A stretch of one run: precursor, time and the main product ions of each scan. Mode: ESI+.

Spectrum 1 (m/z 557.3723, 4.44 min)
-----
185.0830=10
270.1847=100
271.1887=11
272.2004=75
273.2051=5
274.2062=5
286.1818=87
287.1872=6
288.1935=40
289.1991=12
-----

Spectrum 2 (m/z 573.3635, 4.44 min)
-----
159.0694=3
188.0693=3
198.0877=3
240.1344=3
286.1794=100
287.1827=16
288.1938=39
289.2010=6
-----

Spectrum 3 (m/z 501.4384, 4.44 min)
-----
230.2470=100
231.2475=14
250.1961=5
273.2057=6
335.1457=6
353.2131=5
430.9401=10
-----

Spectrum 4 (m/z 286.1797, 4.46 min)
-----
158.0595=14
159.0680=48
162.0543=21
172.0756=21
175.0627=19
183.0681=18
184.0757=45
185.0810=14
198.0914=48
286.1823=100
-----

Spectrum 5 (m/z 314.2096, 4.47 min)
-----
146.0568=22
158.0572=23
159.0672=70
172.0758=52
175.0603=34
184.0765=22
188.0695=27
198.0871=32
268.2649=12
314.2120=100
-----

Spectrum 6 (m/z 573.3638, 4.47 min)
-----
159.0685=11
171.0684=5
196.0724=5
284.1934=5
286.1823=100
287.1863=21
288.1959=92
289.2022=24
300.2021=6
346.8929=6
-----

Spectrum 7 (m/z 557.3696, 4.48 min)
-----
270.1866=100
271.1902=14
272.2016=79
273.1996=19
285.2015=8
286.1804=72
287.1831=22
288.1971=39
289.1917=18
449.2320=6
-----

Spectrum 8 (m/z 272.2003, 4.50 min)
-----
159.0682=30
160.0732=4
172.0757=19
173.0810=4
175.0622=5
184.0755=27
185.0825=20
186.0878=7
270.1862=38
272.2025=100
-----

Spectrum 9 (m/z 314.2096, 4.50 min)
-----
130.0658=10
159.0674=55
160.0760=15
162.0534=10
172.0761=22
184.0739=24
188.0734=15
226.1238=11
268.2614=12
314.2111=100
-----

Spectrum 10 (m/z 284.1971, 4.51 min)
-----
146.0622=30
158.0593=25
159.0672=69
175.0622=91
176.0693=20
184.0776=30
186.0567=100
188.0709=34
198.0912=45
284.2010=58
-----

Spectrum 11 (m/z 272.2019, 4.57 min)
-----
159.0689=25
160.0728=3
168.0821=1
172.0762=18
173.0811=3
184.0759=12
185.0821=7
186.0900=3
270.1858=12
272.2034=100
-----

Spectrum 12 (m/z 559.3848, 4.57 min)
-----
270.1850=32
271.1887=6
272.2005=100
273.2049=15
288.1947=80
289.1994=22
-----

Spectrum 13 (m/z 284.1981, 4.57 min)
-----
146.0616=26
147.0671=12
159.0682=60
172.0789=13
174.0515=14
175.0622=68
184.0752=12
186.0592=100
188.0713=20
284.2000=28
-----

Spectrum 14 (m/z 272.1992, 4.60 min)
-----
159.0669=38
160.0728=5
168.0796=6
172.0754=20
175.0596=6
184.0748=18
185.0805=14
186.0820=8
270.1854=33
272.2005=100
-----

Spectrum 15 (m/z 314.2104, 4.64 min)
-----
158.0587=8
159.0676=36
160.0753=9
162.0541=9
172.0771=15
175.0598=18
184.0747=14
216.1046=6
296.2035=10
314.2095=100
-----

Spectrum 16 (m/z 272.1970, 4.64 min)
-----
159.0694=36
160.0697=6
172.0750=18
175.0622=18
184.0761=32
185.0834=20
186.0598=16
198.0894=5
270.1847=38
272.1982=100
-----

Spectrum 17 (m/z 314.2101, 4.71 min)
-----
158.0592=15
159.0681=40
162.0526=14
172.0733=20
175.0623=19
184.0745=13
185.0813=12
186.0877=11
188.0690=15
314.2099=100
-----

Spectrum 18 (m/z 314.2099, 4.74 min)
-----
159.0662=36
172.0752=24
175.0626=14
176.0699=9
184.0763=51
185.0802=14
188.0709=10
198.0912=15
312.1987=12
314.2100=100
-----

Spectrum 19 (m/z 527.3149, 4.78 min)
-----
211.1320=41
212.1321=11
284.1324=11
290.1594=13
298.2277=15
357.1873=100
358.1880=22
381.2636=57
382.2586=30
527.3148=92
-----

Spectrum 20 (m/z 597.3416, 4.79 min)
-----
83.0563=11
159.0629=11
160.0711=13
284.2077=10
286.1758=16
298.2148=100
299.2159=36
312.2397=11
314.2112=65
315.2220=23
-----

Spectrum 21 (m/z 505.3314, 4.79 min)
-----
79.0571=11
97.0595=9
107.0831=10
109.1042=10
135.1167=52
136.1150=8
153.1279=100
154.1322=12
171.1390=47
503.3561=12
-----

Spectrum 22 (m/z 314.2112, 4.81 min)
-----
158.0594=10
159.0676=42
160.0728=9
162.0549=13
172.0752=25
175.0619=13
183.0694=8
184.0751=13
296.2009=9
314.2112=100
-----

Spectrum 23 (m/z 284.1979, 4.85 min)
-----
146.0595=11
172.0755=5
174.0526=6
175.0604=29
176.0693=3
186.0551=100
187.0594=4
188.0697=16
200.0712=9
202.0849=5
-----

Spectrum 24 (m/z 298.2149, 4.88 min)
-----
159.0663=28
168.0777=4
172.0759=23
174.0573=5
175.0567=5
184.0746=14
185.0815=12
186.0899=8
296.1991=9
298.2163=100
-----

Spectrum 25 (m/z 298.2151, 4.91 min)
-----
159.0672=21
160.0767=3
168.0796=5
172.0759=14
184.0725=22
185.0835=23
186.0850=5
198.0901=4
296.2016=6
298.2168=100
-----

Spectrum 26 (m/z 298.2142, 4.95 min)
-----
159.0681=25
172.0756=23
183.0678=4
184.0744=30
185.0853=16
186.0882=8
198.0890=5
210.0897=6
296.1984=18
298.2171=100
-----

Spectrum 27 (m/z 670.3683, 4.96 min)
-----
129.0555=16
153.1257=35
185.0109=12
211.1349=33
239.0906=14
315.1055=100
381.2621=49
503.2435=22
527.3148=13
537.2203=15
-----

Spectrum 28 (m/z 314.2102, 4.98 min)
-----
159.0677=20
162.0548=13
172.0749=10
175.0620=25
184.0744=11
185.0818=5
186.0841=6
188.0715=14
198.0908=15
314.2113=100
-----

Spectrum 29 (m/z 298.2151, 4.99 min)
-----
159.0679=27
160.0710=3
168.0783=3
172.0738=13
184.0760=28
185.0845=21
186.0888=8
198.0905=5
296.2008=2
298.2180=100
-----

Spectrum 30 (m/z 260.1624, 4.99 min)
-----
146.0565=5
147.0733=4
175.0614=37
176.0662=10
186.0583=7
188.0699=9
189.0672=3
200.1056=4
258.1529=6
260.1647=100
-----

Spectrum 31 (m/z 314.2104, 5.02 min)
-----
146.0589=10
159.0672=33
172.0743=12
174.0548=9
175.0622=29
184.0750=12
188.0711=18
198.0894=10
312.2264=18
314.2106=100
-----

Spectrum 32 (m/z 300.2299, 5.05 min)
-----
159.0684=18
168.0787=3
172.0750=12
173.0785=4
184.0758=22
185.0808=12
186.0889=5
198.0920=4
298.2182=57
300.2317=100
-----

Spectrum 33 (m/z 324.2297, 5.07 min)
-----
146.0307=14
159.0672=14
160.0765=19
172.0778=52
184.0726=49
185.0808=39
186.0937=18
190.0296=19
198.0889=26
324.2326=100
-----

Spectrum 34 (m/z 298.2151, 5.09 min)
-----
159.0676=20
160.0707=2
168.0802=3
172.0753=17
173.0796=4
184.0758=40
185.0833=29
186.0875=9
198.0865=3
298.2164=100
-----

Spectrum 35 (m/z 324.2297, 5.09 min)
-----
159.0689=31
160.0710=37
172.0702=21
184.0751=35
185.0832=36
186.0819=16
190.0236=14
198.0912=51
225.1162=19
324.2302=100
-----

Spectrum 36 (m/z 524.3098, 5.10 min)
-----
169.0536=13
171.1266=10
185.0115=10
187.0530=14
211.1310=55
221.1004=10
257.1193=10
357.1852=59
379.2149=10
381.2588=100
-----

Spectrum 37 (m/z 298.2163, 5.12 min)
-----
159.0684=27
160.0730=3
168.0815=4
172.0757=19
173.0815=4
184.0759=37
185.0830=27
186.0904=9
198.0913=4
298.2184=100
-----

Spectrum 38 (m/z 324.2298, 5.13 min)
-----
159.0684=16
160.0736=10
172.0776=62
183.0679=12
184.0751=27
190.0289=10
198.0915=32
199.0990=26
256.1696=10
324.2278=100
-----

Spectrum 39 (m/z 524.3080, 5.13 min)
-----
85.0313=16
98.9784=22
153.1291=31
169.0462=12
187.0541=19
211.1295=46
263.1162=16
305.1251=27
357.1854=100
381.2594=80
-----

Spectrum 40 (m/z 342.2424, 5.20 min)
-----
159.0657=29
172.0741=27
175.0613=23
183.0679=24
184.0725=11
238.1254=10
244.1406=11
325.2428=12
340.2226=28
342.2422=100
-----

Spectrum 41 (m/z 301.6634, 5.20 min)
-----
145.0600=25
159.0674=56
172.0729=45
175.0617=100
186.0610=45
188.0605=27
200.0640=27
214.0864=25
263.1125=26
299.2215=26
-----

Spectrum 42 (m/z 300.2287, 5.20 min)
-----
120.0444=10
159.0648=20
172.0784=25
183.0594=11
184.0763=30
186.0696=15
263.1229=11
298.2129=75
298.3439=22
300.2283=100
-----

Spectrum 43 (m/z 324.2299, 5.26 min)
-----
159.0685=19
160.0748=10
172.0743=41
173.0793=10
183.0649=9
184.0749=21
185.0814=10
186.0880=7
198.0916=30
324.2330=100
-----

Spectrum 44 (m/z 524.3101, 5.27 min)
-----
97.0664=11
153.1244=39
175.0679=10
203.0971=10
211.1265=67
227.1021=12
317.1269=13
357.1874=90
381.2637=100
409.1757=10
-----

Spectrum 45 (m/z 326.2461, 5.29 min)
-----
159.0694=10
160.0729=6
172.0750=31
184.0767=12
185.0841=6
186.0891=9
198.0906=7
212.1060=5
324.2319=38
326.2481=100
-----

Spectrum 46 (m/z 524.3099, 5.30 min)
-----
153.1279=40
171.1404=26
211.1286=91
245.0987=17
263.1145=22
305.1287=15
317.1229=21
357.1863=77
381.2608=100
409.1733=18
-----

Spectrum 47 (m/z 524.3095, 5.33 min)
-----
153.1231=20
171.1384=21
201.0027=13
203.0961=16
211.1299=63
245.0353=19
305.1273=20
357.1883=100
381.2636=74
433.2406=14
-----

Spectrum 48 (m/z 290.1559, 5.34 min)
-----
146.0632=5
147.0707=5
148.0695=4
159.0648=3
175.0620=30
176.0645=2
187.0568=2
188.0666=7
287.1791=2
288.1961=100
-----

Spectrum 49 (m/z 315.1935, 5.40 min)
-----
146.0638=30
147.0673=27
159.0696=12
171.0933=17
175.0623=100
176.0646=18
186.0521=22
188.0737=27
300.0804=14
313.2321=18
-----

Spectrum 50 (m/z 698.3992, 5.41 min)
-----
153.1241=46
169.0473=21
181.1586=29
185.0112=24
263.0404=39
315.1078=68
333.1185=28
409.2930=100
503.2474=32
555.3512=56
-----

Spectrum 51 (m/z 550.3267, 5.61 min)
-----
169.0477=16
171.1362=21
181.1492=14
211.1297=69
245.0346=18
305.1308=16
357.1863=91
407.2733=100
409.1671=15
423.2383=17
-----

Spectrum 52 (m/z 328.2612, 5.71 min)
-----
159.0682=23
172.0759=20
184.0757=21
185.0826=13
245.1056=7
246.1089=7
273.1367=6
305.1247=6
326.2445=55
328.2635=100
-----

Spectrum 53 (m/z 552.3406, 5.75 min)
-----
85.0312=34
172.1366=24
181.1624=20
187.0563=25
211.1250=56
239.1642=22
357.1836=85
385.2162=45
409.2892=100
410.2733=20
-----

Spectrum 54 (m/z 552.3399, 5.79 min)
-----
98.9721=14
102.0841=10
169.0566=10
187.0566=16
211.1263=33
284.2618=13
357.1900=48
385.2176=35
409.2956=100
433.2454=11
-----

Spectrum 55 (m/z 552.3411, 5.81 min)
-----
163.1440=23
169.0426=16
181.1558=22
187.0521=14
211.1295=74
239.1651=14
340.3180=20
357.1877=67
385.2143=38
409.2907=100
-----

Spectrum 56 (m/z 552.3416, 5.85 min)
-----
169.0399=14
187.0637=25
211.1301=46
239.1609=37
263.0315=13
340.3182=15
357.1871=100
385.2228=18
409.2917=98
410.2945=13
-----

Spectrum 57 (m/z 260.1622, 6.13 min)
-----
109.1041=4
147.0648=6
159.0675=7
175.0603=41
176.0604=6
186.0496=10
188.0689=9
189.0668=6
216.9307=5
260.1622=100
-----

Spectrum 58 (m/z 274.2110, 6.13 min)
-----
158.0453=9
160.0630=9
172.0781=10
175.0609=25
216.1334=9
258.1859=36
259.1891=21
272.2016=34
272.3236=10
274.2119=100
-----

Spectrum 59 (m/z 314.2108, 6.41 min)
-----
159.0745=15
162.0529=13
174.0570=18
175.0580=24
184.0348=12
186.0602=15
188.0757=31
212.1506=12
227.1004=12
314.2066=100
-----

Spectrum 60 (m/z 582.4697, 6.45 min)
-----
124.0861=11
177.1145=11
188.1039=10
270.1786=15
286.1812=15
301.1959=12
311.2990=28
328.3271=13
368.3537=100
369.3499=21
-----

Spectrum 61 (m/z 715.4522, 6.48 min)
-----
109.1021=7
265.2532=18
282.2793=11
308.2990=7
321.2774=8
339.2896=7
575.5034=49
576.5093=22
577.5203=100
578.5231=11
-----

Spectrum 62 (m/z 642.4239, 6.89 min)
-----
133.0910=13
144.0738=14
282.1384=11
283.2637=23
286.1821=12
288.1951=23
289.2000=19
311.2951=13
391.3154=12
642.4302=100
-----

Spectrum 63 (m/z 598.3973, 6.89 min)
-----
140.0098=8
144.0738=11
218.1347=8
243.1190=7
270.1802=12
287.1713=8
377.3311=8
479.2503=9
485.3073=8
598.4022=100
-----

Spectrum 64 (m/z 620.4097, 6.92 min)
-----
89.0598=6
175.1017=8
177.1097=7
223.0476=6
266.1507=6
285.2513=7
359.2644=6
570.3076=7
617.4485=6
620.4089=100
-----

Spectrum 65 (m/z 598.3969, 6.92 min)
-----
89.0567=8
178.0321=9
200.0911=10
286.1819=11
314.2271=9
358.2865=10
549.7487=12
554.1664=7
596.2942=38
598.3961=100
-----

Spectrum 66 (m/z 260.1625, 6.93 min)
-----
147.0650=37
159.0719=5
172.0701=8
175.0629=44
176.0672=10
186.0590=9
187.0621=5
188.0735=7
258.1455=8
260.1614=100
-----

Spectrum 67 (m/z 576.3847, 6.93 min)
-----
162.1424=8
286.1779=12
287.1738=15
288.2049=11
352.0520=10
536.3952=9
537.3224=15
538.2864=10
573.4260=9
576.3885=100
-----

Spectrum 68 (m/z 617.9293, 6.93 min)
-----
89.0594=89
166.0863=100
175.0679=54
177.1063=39
219.1145=39
260.1550=71
529.3473=47
601.4703=43
615.3362=47
616.0171=50
-----

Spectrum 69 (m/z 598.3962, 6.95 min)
-----
89.0628=12
173.9901=7
195.1095=6
227.1214=8
283.2633=8
393.1940=7
497.2561=8
579.4161=7
596.2888=21
598.4003=100
-----

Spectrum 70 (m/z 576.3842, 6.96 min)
-----
89.0628=10
144.0736=13
165.1185=9
166.0864=11
188.1043=9
537.3154=38
538.3015=13
543.2522=9
557.9844=11
576.3888=100
-----

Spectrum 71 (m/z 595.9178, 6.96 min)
-----
91.0733=100
189.0847=78
239.9982=78
313.2849=75
325.2200=67
333.1882=83
419.2050=72
421.2564=100
434.2280=69
514.3791=78
-----

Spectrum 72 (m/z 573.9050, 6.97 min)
-----
99.1180=89
135.1058=84
144.0736=100
177.1234=74
305.1476=68
311.3023=74
393.1055=68
403.2040=71
431.1519=82
494.0275=71
-----

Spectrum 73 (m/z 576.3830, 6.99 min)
-----
214.1146=9
261.1417=5
331.1662=8
445.2014=10
446.1973=6
537.3133=15
543.2673=8
552.0232=6
574.4254=7
576.3876=100
-----

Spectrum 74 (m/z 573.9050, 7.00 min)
-----
280.1929=83
333.1651=72
361.2003=67
403.1913=94
441.4437=86
543.2673=100
570.3080=89
570.4907=72
571.4369=67
572.3344=78
-----

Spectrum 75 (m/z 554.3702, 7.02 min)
-----
260.1538=6
298.3384=7
399.7048=7
425.2299=6
550.6201=7
551.3822=8
551.6265=24
552.3884=5
552.6364=7
554.3751=100
-----

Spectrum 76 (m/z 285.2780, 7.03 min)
-----
146.0566=11
159.0650=12
174.0659=10
175.0621=65
176.0723=9
186.0546=100
187.0606=15
188.0683=18
200.0749=14
202.0887=9
-----

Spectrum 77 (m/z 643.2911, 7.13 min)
-----
124.0867=34
169.0737=35
193.0499=38
260.1706=100
261.1801=33
274.1688=33
311.2919=35
321.1187=37
374.2919=33
641.3318=37
-----

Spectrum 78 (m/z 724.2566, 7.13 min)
-----
279.1130=5
359.0489=5
399.0777=6
415.1113=6
667.2009=8
668.2085=6
683.2363=100
684.2406=25
685.2335=35
686.2375=8
-----

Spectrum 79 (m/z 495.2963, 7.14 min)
-----
103.0204=10
133.0911=11
269.2384=8
314.2002=9
367.2103=9
392.3739=8
396.3865=8
409.3591=7
493.2698=15
495.3002=100
-----

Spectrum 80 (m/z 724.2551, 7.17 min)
-----
333.0297=5
359.0480=6
417.1085=4
493.1508=4
667.2014=14
669.2080=5
683.2341=100
684.2419=35
685.2327=32
686.2319=14
-----

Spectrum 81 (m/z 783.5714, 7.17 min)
-----
210.1048=4
263.1650=4
301.1458=8
391.2852=30
392.2894=7
393.2959=100
394.2998=21
413.2678=90
414.2673=15
716.8132=5
-----

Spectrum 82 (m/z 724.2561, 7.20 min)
-----
185.1439=10
359.0533=15
369.0732=13
650.0616=9
667.2114=25
669.2061=10
683.2332=100
684.2388=67
685.2344=54
686.2294=16
-----

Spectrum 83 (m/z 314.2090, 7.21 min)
-----
121.1013=8
146.0627=12
160.0688=8
162.0533=9
175.0656=39
188.0676=25
198.0857=17
200.0732=11
312.3230=21
314.2127=100
-----

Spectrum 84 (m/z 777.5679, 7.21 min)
-----
89.0568=6
283.2682=7
286.1802=22
288.1949=30
289.1998=7
312.3043=10
413.2655=6
444.3412=6
490.3088=5
777.5706=100
-----

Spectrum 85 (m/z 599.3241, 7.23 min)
-----
123.0801=1
190.1200=1
231.2511=1
245.0503=1
259.1467=1
260.1649=10
261.1560=1
291.3224=1
597.3238=2
599.3257=100
-----

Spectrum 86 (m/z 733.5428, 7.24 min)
-----
171.1013=10
228.1597=11
247.0099=11
261.2442=13
288.1976=14
309.1912=12
330.2737=11
393.3032=11
395.3367=27
733.5487=100
-----

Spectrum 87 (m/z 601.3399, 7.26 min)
-----
184.0788=1
232.1541=1
260.1556=1
261.1699=1
597.8190=1
598.3693=1
598.6568=1
598.8691=1
599.3315=15
601.3442=100
-----

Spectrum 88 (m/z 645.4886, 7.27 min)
-----
121.0173=3
260.1640=6
286.1771=2
601.3414=100
602.3458=66
603.3555=13
604.3456=3
643.3472=3
643.4672=2
645.4958=46
-----

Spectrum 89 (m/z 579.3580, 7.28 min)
-----
315.1162=27
337.1011=35
371.1780=12
393.1652=32
449.2210=100
450.2191=39
505.2874=94
506.2824=31
507.2809=16
579.3592=17
-----

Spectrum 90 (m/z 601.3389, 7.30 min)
-----
151.1439=5
181.9407=5
205.0086=5
261.1631=12
286.1916=7
315.1616=6
326.1696=5
517.2908=7
599.3289=20
601.3427=100
-----

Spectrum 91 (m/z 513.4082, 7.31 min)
-----
95.0864=3
124.0940=3
258.1551=4
331.1564=3
355.1578=3
424.4036=3
466.3621=3
511.2752=4
511.3792=5
513.4158=100
-----

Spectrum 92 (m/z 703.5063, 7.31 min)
-----
286.1844=17
288.1953=10
322.1643=19
350.1607=9
462.2727=18
479.2636=10
591.3879=29
592.3911=15
701.4052=13
703.5167=100
-----

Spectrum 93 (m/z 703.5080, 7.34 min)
-----
260.1644=10
286.1760=11
288.1967=9
304.1469=9
314.2152=8
350.1655=10
479.2502=10
591.3994=16
701.3970=21
703.5143=100
-----

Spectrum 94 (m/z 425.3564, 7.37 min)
-----
158.1092=4
224.0475=4
309.2802=3
360.6660=4
394.2802=5
407.2915=7
408.2982=5
423.2186=6
423.3219=100
425.3577=43
-----

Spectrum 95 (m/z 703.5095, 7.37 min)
-----
245.1165=10
286.1763=9
288.1861=7
322.1699=9
350.1549=12
479.2578=8
591.3768=14
592.3887=15
701.3836=11
703.5081=100
-----

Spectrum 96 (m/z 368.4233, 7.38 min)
-----
257.2105=9
268.1292=8
268.2858=8
269.1112=8
282.2817=8
284.2931=6
324.1736=7
329.2082=5
368.4247=100
-----

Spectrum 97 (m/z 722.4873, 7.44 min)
-----
439.2021=50
495.2664=90
496.2692=41
551.3258=72
552.3417=35
607.3959=77
608.3947=39
663.4590=33
664.4700=17
685.4437=100
-----

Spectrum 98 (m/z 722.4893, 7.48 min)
-----
439.2056=42
495.2622=70
496.2663=41
551.3279=63
552.3374=23
607.3901=62
608.3913=29
663.4591=30
685.4314=100
686.4498=18
-----

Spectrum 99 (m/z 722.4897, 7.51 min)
-----
383.1448=26
439.2084=34
495.2637=47
496.2757=11
551.3287=33
552.3210=10
607.3939=27
608.3984=13
663.4550=20
685.4359=100
-----

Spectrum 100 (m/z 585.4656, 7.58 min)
-----
365.4024=7
419.2033=5
427.3864=6
585.4673=100
-----

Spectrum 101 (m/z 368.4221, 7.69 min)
-----
109.0773=8
142.1591=6
283.2514=8
365.3048=5
368.4222=100
-----

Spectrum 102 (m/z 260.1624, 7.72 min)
-----
147.0677=9
174.0486=9
175.0649=30
186.0725=8
187.0563=9
188.0674=7
198.0941=6
202.0792=7
258.2853=8
260.1596=100
-----

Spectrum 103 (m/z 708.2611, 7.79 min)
-----
299.0315=7
317.0359=8
333.0613=11
383.0822=11
651.2086=9
667.2355=100
668.2357=32
669.2296=44
670.2363=6
685.2448=7
-----

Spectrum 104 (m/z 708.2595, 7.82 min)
-----
191.1219=15
367.0718=12
406.2267=12
433.1180=12
651.1984=22
652.2115=19
653.1962=14
667.2338=100
668.2382=17
669.2202=51
-----

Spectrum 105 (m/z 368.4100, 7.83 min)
-----
130.1501=10
256.2561=12
284.2809=9
312.3267=12
324.3139=10
368.4146=100
-----

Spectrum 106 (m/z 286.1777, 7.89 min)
-----
147.0681=17
159.0681=14
174.0513=12
175.0623=42
186.0533=60
187.0561=13
188.0667=22
200.0677=15
284.3281=25
286.1814=100
-----

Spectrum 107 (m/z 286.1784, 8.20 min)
-----
95.0859=14
142.0759=12
162.0530=22
174.0487=26
175.0612=100
186.0546=70
187.0599=20
188.0687=30
202.0849=13
286.1752=71
-----

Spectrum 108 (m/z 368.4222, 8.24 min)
-----
123.1225=9
146.1003=8
283.1557=8
299.2634=7
324.3325=16
325.3345=14
368.4211=100
-----

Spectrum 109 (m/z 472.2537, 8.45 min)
-----
114.0940=42
165.0539=42
172.1129=56
197.9911=67
235.1560=40
414.4054=40
435.2537=44
435.3522=58
468.7611=100
470.2666=83
-----

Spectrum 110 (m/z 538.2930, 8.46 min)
-----
121.0458=10
133.0842=12
311.2253=12
425.9685=10
427.2719=11
444.2225=11
472.7718=11
481.2499=10
536.5371=9
538.2965=100
-----

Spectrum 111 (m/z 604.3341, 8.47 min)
-----
144.0822=14
166.0927=9
229.1930=7
481.2644=7
537.3295=6
560.2943=10
568.3077=10
586.3141=6
602.0456=6
604.3412=100
-----

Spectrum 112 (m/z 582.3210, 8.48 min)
-----
89.0606=73
133.1027=76
144.0790=76
166.0938=80
242.9316=100
265.1656=69
553.3004=73
557.3710=78
578.6622=84
580.5607=67
-----

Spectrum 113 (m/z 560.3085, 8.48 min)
-----
89.0634=11
133.0890=9
144.0822=7
177.1161=10
227.1998=10
331.1807=8
357.1558=7
519.3561=7
524.2891=14
560.3159=100
-----

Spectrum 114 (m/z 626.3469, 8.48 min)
-----
144.0825=59
188.1111=74
221.1230=59
255.1523=67
311.2932=100
343.0710=65
560.3140=87
583.3546=74
589.3277=70
590.3368=70
-----

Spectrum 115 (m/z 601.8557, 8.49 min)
-----
144.0746=100
159.1062=52
188.1082=86
232.1456=49
245.0423=46
525.2820=49
560.8224=69
568.2737=54
576.6463=89
599.3438=83
-----

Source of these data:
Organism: Pseudomonas aeruginosa
Mass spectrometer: microTOF LC
Extract: ethyl acetate/methanol
Genotype: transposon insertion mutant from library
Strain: PA14
Dataset: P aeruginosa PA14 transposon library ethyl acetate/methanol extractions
